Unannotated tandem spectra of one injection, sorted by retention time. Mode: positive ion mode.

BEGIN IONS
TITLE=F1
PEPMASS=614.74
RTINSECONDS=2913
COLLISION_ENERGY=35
301.044 78
311.290 52
347.190 97
360.267 85
398.374 120
401.431 177
410.137 49
447.189 135
455.164 88
473.390 60
485.500 176
488.998 112
494.420 81
499.382 143
515.708 184
520.399 382
525.380 128
537.653 52
543.547 253
554.168 112
558.764 260
568.316 117
570.156 259
571.088 209
571.863 387
575.732 80
581.660 58
582.575 199
585.119 150
586.708 189
587.387 70
593.551 110
596.259 654
597.075 999
604.909 152
608.913 388
END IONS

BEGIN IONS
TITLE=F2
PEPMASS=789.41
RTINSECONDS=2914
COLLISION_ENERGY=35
240.073 85
334.093 207
369.417 115
375.264 219
391.155 156
400.990 121
459.797 296
482.374 166
484.480 283
504.375 207
516.902 303
526.247 136
549.996 97
567.447 119
569.371 111
608.042 95
639.562 255
673.408 154
676.434 140
692.912 50
695.217 57
714.503 92
718.414 56
724.880 564
726.032 156
730.883 225
742.780 514
754.003 465
756.437 942
760.197 742
763.248 999
770.678 325
771.552 326
773.368 180
774.791 135
780.246 349
END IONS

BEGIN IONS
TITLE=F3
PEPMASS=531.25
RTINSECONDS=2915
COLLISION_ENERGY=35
387.868 94
416.134 999
END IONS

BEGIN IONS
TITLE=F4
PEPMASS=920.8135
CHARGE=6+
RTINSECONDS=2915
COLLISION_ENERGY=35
832.431 44
884.269 73
887.180 101
889.756 57
890.419 138
901.053 68
960.840 119
965.092 156
965.815 170
978.472 63
988.808 43
989.956 353
990.727 109
992.495 156
995.739 326
1015.748 91
1017.709 66
1022.196 77
1034.814 68
1038.572 43
1043.852 73
1060.863 260
1064.406 422
1065.545 71
1067.984 999
1069.235 60
1075.469 41
1080.151 103
1080.993 50
1100.835 46
1917.787 66
1958.326 75
1963.735 42
1980.455 187
END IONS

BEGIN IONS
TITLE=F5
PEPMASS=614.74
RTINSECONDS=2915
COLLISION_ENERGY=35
326.097 125
329.157 103
357.233 59
367.011 122
375.367 198
384.755 64
393.036 90
399.460 225
420.286 220
425.351 83
435.303 305
454.305 59
469.404 151
477.943 131
483.374 162
486.140 135
504.740 176
507.903 339
534.626 98
549.718 464
554.711 52
555.558 92
556.536 212
560.225 285
569.777 301
570.458 539
571.617 82
577.709 219
578.454 245
586.120 803
593.730 250
596.179 999
597.436 730
600.237 120
604.193 108
607.826 88
END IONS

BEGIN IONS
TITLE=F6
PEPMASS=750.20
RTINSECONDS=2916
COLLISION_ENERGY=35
265.328 162
379.904 221
391.260 74
399.385 70
441.418 259
453.546 55
462.323 244
474.237 121
478.511 325
552.865 115
565.059 63
578.555 265
603.578 64
633.137 80
656.116 176
664.038 127
668.920 235
672.157 378
683.208 385
703.675 999
704.538 167
714.069 450
731.280 555
735.727 384
END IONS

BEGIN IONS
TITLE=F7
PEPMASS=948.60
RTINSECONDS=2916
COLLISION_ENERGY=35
352.024 77
474.284 87
571.753 138
606.169 78
664.524 85
669.806 87
685.738 139
741.461 105
794.268 72
812.982 999
825.748 103
832.776 148
840.943 91
841.747 181
846.208 167
865.346 79
871.870 379
873.248 87
878.572 56
882.855 457
894.349 223
898.496 68
901.426 135
902.280 284
903.003 101
905.035 78
907.231 436
909.609 299
913.713 238
914.617 182
919.833 300
922.818 305
925.776 618
930.434 67
932.258 304
934.029 100
END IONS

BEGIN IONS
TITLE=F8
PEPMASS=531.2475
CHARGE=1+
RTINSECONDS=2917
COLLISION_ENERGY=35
387.990 76
416.064 999
END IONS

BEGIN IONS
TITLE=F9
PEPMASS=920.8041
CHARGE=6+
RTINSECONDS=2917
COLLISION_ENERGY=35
769.126 117
884.102 117
886.996 117
888.484 134
901.298 88
965.179 279
974.011 113
977.783 179
988.367 110
989.832 284
992.094 106
995.404 418
1005.682 104
1013.616 150
1022.316 123
1038.382 80
1052.502 81
1060.541 172
1064.180 163
1065.959 119
1067.670 467
1080.063 113
1103.772 76
1168.170 75
1885.676 230
1931.209 178
1944.651 252
1963.491 129
1964.661 999
1970.603 629
1972.114 390
1977.167 371
1981.008 236
1993.734 330
1996.579 83
1999.715 219
END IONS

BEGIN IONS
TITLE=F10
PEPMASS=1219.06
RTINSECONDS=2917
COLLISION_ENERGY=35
712.125 57
940.792 146
955.236 43
978.059 121
985.573 196
1012.026 105
1014.771 63
1043.158 104
1063.507 69
1072.065 85
1091.191 170
1095.719 73
1098.005 163
1100.618 155
1109.939 246
1113.210 143
1124.441 363
1125.042 56
1132.277 111
1134.734 999
1135.545 48
1142.665 114
1148.674 158
1158.855 505
1159.913 103
1163.656 47
1169.086 161
1193.214 100
1200.236 41
1200.864 52
END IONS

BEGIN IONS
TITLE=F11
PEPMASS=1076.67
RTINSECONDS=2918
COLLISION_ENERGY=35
550.370 67
572.050 42
772.272 385
803.708 253
815.992 138
902.498 107
909.531 189
912.331 255
914.472 403
916.092 314
927.359 295
960.953 338
986.065 373
997.615 175
1001.370 240
1011.976 999
1022.717 257
1029.093 329
1040.999 206
1061.843 557
END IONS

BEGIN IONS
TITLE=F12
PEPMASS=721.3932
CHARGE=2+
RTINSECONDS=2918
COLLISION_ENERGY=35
367.154 98
385.110 319
490.891 189
584.185 91
587.272 263
598.659 92
599.704 132
611.327 124
647.016 120
655.653 679
656.269 587
676.339 188
696.719 146
697.332 238
703.279 406
704.230 108
706.380 94
712.505 102
757.100 98
762.508 133
767.156 92
774.507 130
811.155 219
853.382 104
879.269 124
909.639 145
926.953 132
927.958 142
954.997 98
978.051 109
1039.580 129
1057.580 863
1058.753 166
1128.568 155
1197.511 999
1198.516 153
END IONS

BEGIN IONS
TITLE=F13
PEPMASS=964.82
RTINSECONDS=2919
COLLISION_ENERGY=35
349.342 103
542.928 152
553.164 145
625.148 86
633.764 225
639.871 72
641.751 92
658.690 115
675.876 63
700.114 122
708.353 103
729.620 299
743.232 481
745.488 218
776.760 127
791.876 172
804.193 197
811.924 80
812.529 170
813.723 407
819.278 131
822.353 191
823.197 355
832.590 64
834.159 459
835.295 228
839.382 113
847.080 138
856.968 457
868.980 514
902.236 278
928.171 91
941.136 999
945.086 67
946.329 275
947.186 317
END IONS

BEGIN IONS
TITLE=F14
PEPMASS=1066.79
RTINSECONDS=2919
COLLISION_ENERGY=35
346.991 110
481.722 165
503.332 70
734.956 559
811.708 511
888.401 486
911.359 715
963.115 574
977.145 628
990.499 999
1005.110 80
1010.675 403
1023.064 88
1049.869 122
END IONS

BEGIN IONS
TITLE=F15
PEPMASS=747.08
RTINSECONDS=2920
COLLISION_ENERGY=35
323.131 75
438.215 156
466.526 65
471.459 94
473.402 250
478.341 127
514.659 53
519.372 354
545.169 66
569.267 92
570.549 140
577.581 79
600.258 186
626.564 60
630.717 95
649.135 999
657.079 60
673.497 156
689.266 248
691.133 129
699.050 456
701.385 175
702.144 171
704.461 89
709.037 102
711.833 140
716.714 296
717.728 276
720.900 80
722.105 231
724.955 89
728.412 135
729.184 147
734.620 210
END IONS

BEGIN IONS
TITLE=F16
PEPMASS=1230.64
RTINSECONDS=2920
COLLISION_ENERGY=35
809.508 51
860.403 86
955.690 157
1012.325 216
1025.603 299
1068.244 155
1076.536 151
1110.905 197
1118.763 84
1136.241 999
1143.422 410
1146.286 868
1147.272 239
1148.193 231
1149.416 121
1151.172 55
1151.869 59
1160.327 535
1166.594 453
1170.678 567
1176.704 222
1180.769 583
1198.104 105
1202.969 131
1204.646 377
1210.647 241
1212.052 159
1213.918 154
1216.341 237
END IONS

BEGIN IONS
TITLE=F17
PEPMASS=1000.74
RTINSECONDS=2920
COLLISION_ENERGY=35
309.158 195
342.679 50
401.898 75
481.934 64
646.491 143
651.904 141
688.557 64
732.244 164
765.984 90
791.269 98
819.315 325
819.962 66
862.313 296
892.078 117
899.849 153
906.343 158
909.188 128
945.083 119
955.724 48
957.392 164
968.046 281
974.100 254
975.337 106
976.753 51
980.622 999
985.833 574
986.976 415
988.968 107
END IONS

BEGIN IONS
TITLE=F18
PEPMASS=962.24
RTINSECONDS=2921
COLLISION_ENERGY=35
292.053 322
453.995 500
511.545 353
552.392 199
558.437 534
568.770 517
575.295 299
600.726 188
680.464 531
686.571 152
770.400 112
784.413 99
793.735 513
801.583 245
802.654 890
825.584 670
828.070 606
831.054 235
869.291 219
881.043 814
890.992 219
898.414 179
903.469 645
908.565 191
912.251 417
918.526 89
922.121 545
923.724 72
925.475 152
926.924 578
929.481 296
938.679 204
944.219 83
946.462 268
947.062 999
953.052 453
END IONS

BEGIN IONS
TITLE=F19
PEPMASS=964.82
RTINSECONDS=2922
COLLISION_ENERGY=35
474.425 46
476.403 207
503.337 60
627.210 94
699.721 460
707.126 171
735.383 114
750.174 543
781.621 60
797.176 95
812.382 526
813.380 252
826.988 459
827.711 176
831.869 97
860.529 58
885.910 137
894.950 297
913.031 61
920.873 230
927.200 239
935.470 125
941.135 999
942.028 87
948.468 75
949.860 221
952.774 117
END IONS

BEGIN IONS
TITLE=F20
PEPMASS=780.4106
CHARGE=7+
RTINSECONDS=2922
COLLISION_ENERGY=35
676.654 106
716.383 90
725.818 376
730.412 130
749.556 200
750.845 92
755.595 93
763.784 228
767.389 129
799.442 119
817.463 116
824.370 208
828.802 116
834.787 361
835.569 79
871.157 83
875.466 72
893.134 92
906.695 290
908.345 169
936.977 216
950.980 99
1009.064 82
1209.692 70
1753.024 111
1855.248 215
1924.971 74
1959.137 162
1959.954 166
1969.962 124
1971.422 69
1973.011 180
1976.918 999
1984.190 184
1988.055 93
1999.818 462
END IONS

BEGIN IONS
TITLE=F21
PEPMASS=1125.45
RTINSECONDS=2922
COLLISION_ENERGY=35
480.573 545
555.347 67
576.603 234
651.817 114
674.485 140
679.663 105
688.509 287
728.608 70
816.825 94
819.640 774
820.766 206
868.417 159
880.503 332
891.648 621
928.154 159
940.762 953
961.599 331
964.810 87
965.723 428
975.303 89
977.846 437
986.254 999
993.603 43
1020.716 871
1052.255 543
1053.433 97
1060.740 274
1063.313 135
1066.044 235
1089.647 127
1094.994 285
1098.464 89
1105.965 393
1107.442 52
END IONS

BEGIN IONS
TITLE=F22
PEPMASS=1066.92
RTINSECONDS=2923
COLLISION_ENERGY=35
597.963 126
658.702 66
744.123 118
821.664 140
893.414 54
903.531 97
940.706 656
941.973 56
956.264 165
960.327 60
962.923 563
977.842 90
981.695 571
990.614 999
993.852 236
996.066 50
1005.479 982
1006.245 318
1007.012 59
1012.901 148
1014.223 438
1017.684 84
1020.800 738
1022.900 833
1023.503 73
1033.985 524
1041.969 213
1049.436 199
1051.577 133
END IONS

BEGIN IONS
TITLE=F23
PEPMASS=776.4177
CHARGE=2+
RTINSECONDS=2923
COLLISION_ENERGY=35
473.420 132
491.250 360
570.367 97
616.516 55
622.635 92
636.566 82
641.534 68
673.634 137
696.107 214
710.341 311
719.447 127
744.383 44
768.105 60
801.453 87
802.827 56
817.222 223
882.667 102
883.622 212
904.126 86
920.236 53
930.374 42
937.512 68
948.852 234
974.031 117
1011.845 91
1034.835 125
1045.669 65
1049.896 53
1061.683 999
1062.692 471
1096.975 81
1158.633 62
END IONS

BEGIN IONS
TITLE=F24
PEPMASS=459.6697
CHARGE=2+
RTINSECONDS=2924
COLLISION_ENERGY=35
436.775 41
441.775 173
450.761 999
END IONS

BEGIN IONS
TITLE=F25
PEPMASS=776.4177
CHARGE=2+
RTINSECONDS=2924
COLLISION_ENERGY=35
313.391 50
376.483 52
432.523 60
491.377 272
493.095 51
540.047 53
579.723 113
597.012 69
604.298 84
622.573 282
636.823 180
653.545 170
661.487 71
674.539 67
687.626 67
696.157 185
709.998 170
710.842 53
718.935 112
746.151 63
768.018 85
845.275 56
862.659 52
902.268 52
945.252 121
948.651 163
949.586 167
982.494 61
1031.996 85
1034.081 70
1061.587 999
1062.668 547
1063.699 173
1177.973 66
1182.885 56
1209.583 58
END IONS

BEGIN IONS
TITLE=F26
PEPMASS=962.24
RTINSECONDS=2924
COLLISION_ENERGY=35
508.330 139
509.383 156
536.574 51
593.050 250
717.856 66
725.485 142
758.102 444
773.552 458
785.733 132
786.344 316
814.506 184
825.623 433
829.596 525
830.679 53
856.590 108
878.620 999
898.850 302
901.998 229
905.975 803
910.229 97
913.587 403
917.596 662
918.501 105
923.609 199
926.537 52
939.647 212
944.763 223
949.422 90
END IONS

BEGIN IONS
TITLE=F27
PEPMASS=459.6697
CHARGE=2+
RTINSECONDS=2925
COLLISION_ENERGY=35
442.384 151
444.760 584
451.115 999
451.893 232
END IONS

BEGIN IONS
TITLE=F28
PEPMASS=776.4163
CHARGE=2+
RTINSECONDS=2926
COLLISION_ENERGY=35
370.105 69
466.053 49
491.266 173
492.195 58
580.216 80
604.439 80
622.389 52
623.088 65
636.546 48
638.932 49
653.800 127
673.592 51
696.075 140
696.805 69
710.265 51
719.693 139
794.529 57
801.585 44
902.666 57
948.327 121
949.614 70
1061.632 999
1062.655 387
END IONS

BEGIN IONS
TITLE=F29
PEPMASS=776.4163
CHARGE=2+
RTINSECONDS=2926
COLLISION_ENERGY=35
370.137 83
371.172 76
491.349 436
492.364 152
522.353 65
571.509 134
579.967 75
582.491 72
604.417 67
636.813 215
645.434 92
653.479 105
663.140 149
696.430 455
697.315 139
702.325 79
720.414 74
752.935 127
755.602 99
767.743 108
790.052 82
819.194 73
879.957 90
902.510 81
903.580 101
920.142 81
930.848 157
931.597 99
948.568 179
949.608 101
1033.620 102
1061.668 999
1062.619 907
1063.781 179
1120.806 85
1146.157 65
END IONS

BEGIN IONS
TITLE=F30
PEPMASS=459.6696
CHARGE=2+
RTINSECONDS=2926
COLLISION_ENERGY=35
386.276 44
441.626 241
450.756 999
END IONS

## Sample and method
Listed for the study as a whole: food metagenome, blank sample
Mass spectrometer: LTQ-FT (Thermo Fisher Scientific)
This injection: organism: food metagenome; food: Pork sausage Vienna
Study: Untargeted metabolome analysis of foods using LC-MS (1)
